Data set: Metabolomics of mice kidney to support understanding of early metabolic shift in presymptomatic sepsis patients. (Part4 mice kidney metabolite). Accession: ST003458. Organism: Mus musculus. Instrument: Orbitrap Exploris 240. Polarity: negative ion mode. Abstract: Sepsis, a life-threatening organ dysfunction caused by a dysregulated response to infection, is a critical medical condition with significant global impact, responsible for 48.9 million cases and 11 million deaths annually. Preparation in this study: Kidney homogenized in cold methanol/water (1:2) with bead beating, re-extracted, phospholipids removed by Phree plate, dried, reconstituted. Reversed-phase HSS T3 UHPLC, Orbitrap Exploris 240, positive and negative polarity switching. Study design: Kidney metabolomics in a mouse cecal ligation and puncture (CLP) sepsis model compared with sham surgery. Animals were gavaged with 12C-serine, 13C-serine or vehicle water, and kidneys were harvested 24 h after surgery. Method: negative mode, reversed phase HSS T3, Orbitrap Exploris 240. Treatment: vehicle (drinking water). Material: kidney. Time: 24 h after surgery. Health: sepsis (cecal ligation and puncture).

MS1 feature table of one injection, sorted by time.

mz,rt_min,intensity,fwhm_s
186.934,1.34,1.6e5,4
283.939,1.34,1.6e5,5
581.039,1.34,1.3e5,3
266.088,1.34,1.1e5,5
142.944,1.34,9.2e4,4
402.129,1.34,8.4e4,5
282.999,1.34,7.7e4,3
560.141,1.34,7.1e4,3
253.009,1.34,6.9e4,3
226.802,1.34,6.2e4,5
303.922,1.34,6.2e4,5
203.075,1.34,5.8e4,5
345.864,1.35,3.8e5,4
110.976,1.35,2.7e5,3
459.940,1.35,2.7e5,3
118.993,1.35,1.8e5,30
282.921,1.35,1.3e5,3
284.919,1.35,1.0e5,3
377.049,1.35,9.4e4,3
152.002,1.35,7.2e4,3
260.125,1.36,2.8e5,3
274.919,1.36,2.6e5,3
283.078,1.36,2.2e5,3
317.147,1.36,1.9e5,3
310.895,1.36,1.5e5,5
313.881,1.36,1.3e5,4
349.857,1.36,1.1e5,3
301.163,1.36,9.7e4,3
312.892,1.36,8.3e4,4
276.916,1.36,7.6e4,3
307.892,1.36,7.6e4,3
254.986,1.36,7.3e4,5
157.037,1.38,3.3e5,3
272.054,1.38,3.0e5,3
289.116,1.38,2.9e5,3
152.986,1.38,2.4e5,3
274.152,1.38,1.4e5,4
288.131,1.38,9.8e4,3
271.105,1.38,6.2e4,3
300.040,1.39,2.3e5,3
202.084,1.39,2.0e5,3
428.029,1.39,9.6e4,2
350.070,1.39,7.7e4,3
146.082,1.40,3.6e5,3
152.120,1.40,3.1e5,3
313.953,1.40,2.2e5,3
273.121,1.40,2.0e5,3
105.019,1.40,1.7e5,3
315.950,1.40,1.4e5,3
246.110,1.41,3.6e5,3
263.002,1.41,2.5e5,3
184.986,1.41,1.9e5,3
215.067,1.41,1.4e5,3
166.975,1.41,9.4e4,3
186.983,1.41,6.8e4,3
164.836,1.42,2.9e5,5
304.869,1.42,9.6e4,7
339.838,1.42,9.1e4,5
126.881,1.42,7.8e4,4
125.873,1.43,4.3e5,3
225.897,1.43,4.0e5,3
237.934,1.43,3.8e5,3
135.902,1.43,3.5e5,4
217.866,1.43,3.2e5,3
199.805,1.43,3.0e5,3
127.870,1.43,2.9e5,3
205.840,1.43,2.7e5,3
207.837,1.43,2.7e5,3
255.822,1.43,2.5e5,3
257.819,1.43,2.4e5,3
219.846,1.43,1.8e5,3
227.895,1.43,1.5e5,3
247.963,1.43,1.2e5,6
221.843,1.43,1.2e5,3
163.847,1.43,1.1e5,3
197.903,1.43,1.1e5,5
161.850,1.43,1.1e5,3
277.904,1.43,1.1e5,3
137.899,1.43,1.1e5,5
183.848,1.43,1.0e5,5
348.859,1.43,9.8e4,7
170.833,1.43,9.3e4,3
259.816,1.43,9.1e4,2
209.834,1.43,9.0e4,3
343.995,1.43,8.5e4,5
219.863,1.43,7.8e4,3
134.988,1.43,6.7e4,5
271.915,1.43,6.6e4,9
168.836,1.43,6.6e4,3
229.874,1.43,6.3e4,3
187.861,1.43,6.3e4,4
131.046,1.43,6.3e4,5
172.830,1.43,6.3e4,4
180.974,1.43,6.2e4,5
170.871,1.43,6.1e4,5
185.845,1.43,6.0e4,5
263.961,1.43,5.9e4,3
287.052,1.44,1.1e5,3
302.147,1.45,3.3e5,3
203.067,1.47,3.5e5,3
185.057,1.47,2.0e5,4
406.112,1.47,1.7e5,4
185.947,1.47,1.6e5,3
133.992,1.47,1.2e5,3
115.088,1.47,1.1e5,2
179.056,1.47,1.0e5,3
384.072,1.47,9.4e4,3
207.045,1.47,8.8e4,3
363.028,1.47,8.5e4,3
191.020,1.47,7.3e4,3
114.056,1.47,6.1e4,3
220.083,1.48,4.1e5,3
232.931,1.48,4.0e5,3
259.986,1.48,3.3e5,3
324.094,1.48,3.2e5,3
283.078,1.48,3.1e5,3
374.042,1.48,2.8e5,3
370.047,1.48,2.8e5,3
284.047,1.48,2.5e5,3
443.100,1.48,2.3e5,3
214.989,1.48,2.3e5,3
119.035,1.48,2.3e5,3
417.917,1.48,2.1e5,4
486.975,1.48,2.0e5,3
103.004,1.48,2.0e5,3
274.105,1.48,1.8e5,3
345.088,1.48,1.8e5,3
229.937,1.48,1.8e5,3
266.088,1.48,1.8e5,3
329.044,1.48,1.8e5,3
160.062,1.48,1.7e5,3
388.058,1.48,1.7e5,3
300.990,1.48,1.6e5,3
249.958,1.48,1.1e5,4
267.994,1.48,1.1e5,3
308.971,1.48,9.3e4,6
373.058,1.48,9.2e4,3
101.024,1.48,9.2e4,5
241.926,1.48,9.0e4,4
318.007,1.48,8.9e4,3
503.121,1.48,8.6e4,3
416.052,1.48,8.1e4,3
352.997,1.48,7.6e4,3
331.045,1.48,7.2e4,3
189.940,1.48,7.0e4,3
215.997,1.48,6.9e4,3
204.960,1.48,6.4e4,3
309.130,1.48,6.3e4,3
532.980,1.48,6.3e4,3
189.946,1.48,6.3e4,3
237.062,1.49,7.0e4,3
195.051,1.50,2.9e5,5
187.019,1.50,1.9e5,3
263.038,1.50,1.4e5,3
131.035,1.50,1.3e5,4
317.020,1.50,1.2e5,3
178.880,1.50,7.7e4,4
239.930,1.51,3.6e5,3
110.958,1.51,2.2e5,3
309.887,1.51,1.7e5,6
311.884,1.51,1.3e5,3
260.940,1.51,1.2e5,3
231.968,1.51,1.2e5,3
219.009,1.51,7.6e4,3
197.808,1.52,4.2e5,3
195.811,1.52,3.5e5,3
100.934,1.52,2.8e5,4
199.805,1.52,1.8e5,3
228.846,1.52,1.4e5,3
238.875,1.52,1.3e5,3
344.947,1.52,1.2e5,6
148.879,1.52,1.1e5,3
346.944,1.52,6.9e4,4
165.844,1.52,6.7e4,5
227.894,1.54,3.5e5,3
197.902,1.54,2.9e5,3
137.899,1.54,2.6e5,3
161.850,1.54,2.0e5,3
129.936,1.54,2.0e5,4
163.847,1.54,2.0e5,3
209.834,1.54,1.6e5,3
307.984,1.54,1.6e5,2
219.863,1.54,1.2e5,4
187.874,1.54,1.1e5,3
271.105,1.54,1.1e5,3
229.874,1.54,1.0e5,3
153.913,1.54,7.7e4,3
173.926,1.54,7.3e4,4
119.908,1.54,6.6e4,5
248.904,1.54,6.5e4,3
144.923,1.54,6.4e4,4
85.947,1.54,6.2e4,5
213.873,1.54,5.9e4,4
198.936,1.55,3.9e5,56
153.982,1.55,3.2e5,2
170.941,1.55,1.3e5,57
302.056,1.55,1.2e5,3
222.098,1.55,1.0e5,3
229.987,1.55,8.6e4,3
304.000,1.55,7.5e4,4
590.195,1.55,6.9e4,5
293.970,1.55,6.6e4,4
274.985,1.55,6.3e4,3
199.073,1.56,3.6e5,2
159.078,1.56,3.2e5,3
203.068,1.56,3.0e5,3
261.073,1.56,2.9e5,3
191.050,1.56,2.9e5,2
191.020,1.56,2.6e5,3
102.949,1.56,2.5e5,12
185.057,1.56,2.4e5,3
219.099,1.56,2.2e5,3
260.089,1.56,1.8e5,4
248.071,1.56,1.6e5,2
290.100,1.56,1.5e5,2
157.931,1.56,1.4e5,3
128.035,1.56,1.3e5,3
277.976,1.56,1.2e5,3
288.005,1.56,1.2e5,2
233.078,1.56,1.1e5,2
142.999,1.56,1.1e5,3
336.091,1.56,1.1e5,3
403.184,1.56,9.6e4,2
337.039,1.56,8.7e4,3
246.110,1.56,8.7e4,3
242.151,1.56,8.7e4,2
258.075,1.56,8.5e4,3
189.940,1.56,7.3e4,4
99.009,1.57,3.1e5,3
287.002,1.57,2.0e5,3
129.019,1.57,1.4e5,3
254.015,1.57,1.3e5,3
208.986,1.57,1.2e5,3
111.009,1.57,1.2e5,4
315.914,1.57,1.1e5,3
355.009,1.57,1.0e5,3
317.912,1.57,7.3e4,3
229.048,1.57,6.9e4,3
102.934,1.57,6.9e4,50
279.938,1.57,6.4e4,2
125.873,1.58,3.2e5,4
253.131,1.58,2.6e5,3
315.885,1.58,1.8e5,3
290.088,1.58,1.8e5,3
317.881,1.58,1.3e5,2
271.895,1.58,6.4e4,5
279.908,1.58,6.2e4,3
160.842,1.59,4.1e5,8
164.836,1.59,1.4e5,8
183.848,1.59,9.9e4,8
185.845,1.59,6.8e4,5
221.902,1.60,3.2e5,3
257.879,1.60,1.8e5,3
259.876,1.60,1.3e5,3
339.838,1.60,9.5e4,5
223.901,1.60,9.3e4,14
222.911,1.60,6.4e4,3
159.011,1.60,5.7e4,3
125.018,1.61,1.1e5,3
177.913,1.61,9.7e4,4
207.051,1.63,1.4e5,3
215.937,1.63,1.0e5,4
331.916,1.63,7.7e4,2
387.114,1.63,7.4e4,3
228.081,1.63,6.5e4,3
455.102,1.63,5.8e4,3
341.109,1.63,5.7e4,3
257.915,1.64,9.4e4,8
102.949,1.65,2.3e5,9
170.833,1.66,8.2e4,19
255.822,1.67,1.7e5,14
257.819,1.67,1.7e5,13
221.842,1.67,1.5e5,13
287.926,1.67,1.1e5,4
319.934,1.67,1.0e5,4
289.923,1.67,6.4e4,4
259.816,1.67,6.3e4,12
197.808,1.69,2.8e5,12
161.850,1.69,2.5e5,10
163.847,1.69,2.5e5,10
195.811,1.69,2.2e5,14
317.937,1.69,1.7e5,4
219.863,1.69,1.5e5,11
199.805,1.69,1.3e5,13
228.846,1.69,8.2e4,11
165.844,1.69,7.9e4,11
283.856,1.69,6.5e4,10
100.934,1.70,3.8e5,3
197.902,1.70,3.7e5,11
129.936,1.70,2.3e5,5
144.923,1.70,1.2e5,4
238.875,1.70,1.2e5,11
173.926,1.70,1.1e5,7
189.870,1.70,1.1e5,11
293.885,1.70,8.7e4,9
119.908,1.70,7.8e4,4
123.878,1.70,7.7e4,11
275.918,1.70,6.3e4,11
307.856,1.71,8.9e4,12
91.912,1.71,6.0e4,11
270.911,1.72,2.1e5,4
272.908,1.72,1.2e5,4
146.046,1.72,1.1e5,5
148.879,1.72,8.5e4,12
280.939,1.72,8.5e4,4
187.874,1.74,1.5e5,10
213.873,1.74,7.5e4,11
265.890,1.74,7.2e4,9
143.884,1.74,6.3e4,11
303.913,1.74,6.0e4,11
248.904,1.75,6.7e4,11
219.845,1.76,2.4e5,13
155.874,1.76,2.0e5,7
157.872,1.76,1.3e5,7
199.899,1.76,1.3e5,11
179.936,1.76,1.1e5,13
134.988,1.76,9.1e4,15
133.907,1.76,7.7e4,11
132.868,1.77,3.9e5,7
134.865,1.77,3.1e5,7
102.949,1.77,2.5e5,3
229.874,1.77,2.0e5,11
136.863,1.77,1.2e5,6
170.871,1.77,1.1e5,26
239.903,1.77,1.1e5,11
180.900,1.77,1.0e5,11
153.913,1.77,9.8e4,11
136.910,1.77,8.8e4,23
256.955,1.77,7.7e4,15
465.787,1.77,7.5e4,11
511.792,1.77,7.4e4,11
128.878,1.77,7.1e4,17
336.859,1.77,7.0e4,11
199.038,1.78,1.2e5,4
231.871,1.78,7.1e4,12
185.093,1.78,5.9e4,4
163.941,1.79,1.4e5,13
358.209,1.80,1.9e5,3
133.014,1.83,2.5e5,3
232.931,1.83,1.9e5,6
198.994,1.83,1.7e5,3
251.115,1.83,1.4e5,3
188.941,1.83,1.4e5,9
157.931,1.83,8.4e4,5
143.952,1.83,7.4e4,8
323.047,1.83,7.0e4,3
175.942,1.83,6.9e4,10
417.938,1.83,5.7e4,5
349.119,1.84,3.9e5,3
322.039,1.84,3.6e5,3
251.973,1.84,3.4e5,3
520.220,1.84,3.3e5,3
330.072,1.84,3.2e5,3
517.134,1.84,2.3e5,3
303.005,1.84,2.2e5,3
491.006,1.84,2.2e5,3
286.062,1.84,1.9e5,3
420.193,1.84,1.9e5,3
241.945,1.84,1.8e5,3
324.036,1.84,1.7e5,3
278.049,1.84,1.5e5,3
373.927,1.84,1.4e5,5
359.151,1.84,1.3e5,3
335.076,1.84,1.3e5,3
341.083,1.84,1.3e5,3
653.939,1.84,1.2e5,5
208.972,1.84,1.2e5,3
242.015,1.84,1.2e5,4
439.118,1.84,1.2e5,3
303.114,1.84,1.2e5,3
243.941,1.84,1.1e5,3
401.146,1.84,1.1e5,3
345.045,1.84,1.0e5,4
116.072,1.84,9.6e4,3
205.968,1.84,9.5e4,3
229.937,1.84,9.4e4,10
725.013,1.84,8.7e4,3
286.082,1.84,8.5e4,3
529.085,1.84,8.5e4,3
349.058,1.84,8.5e4,3
87.925,1.84,8.5e4,4
218.013,1.84,8.4e4,3
268.015,1.84,7.9e4,3
185.947,1.84,7.6e4,9
374.079,1.84,7.5e4,3
447.152,1.84,7.4e4,3
782.222,1.84,7.3e4,3
215.009,1.84,7.2e4,3
376.078,1.84,7.1e4,3
466.137,1.84,6.5e4,3
479.006,1.84,6.4e4,3
141.936,1.84,5.9e4,3
234.007,1.84,5.9e4,4
215.996,1.84,5.7e4,3
407.932,1.84,5.6e4,4
400.055,1.85,4.1e5,5
276.139,1.85,3.6e5,3
446.061,1.85,3.0e5,5
103.920,1.85,1.3e5,5
89.941,1.85,9.1e4,4
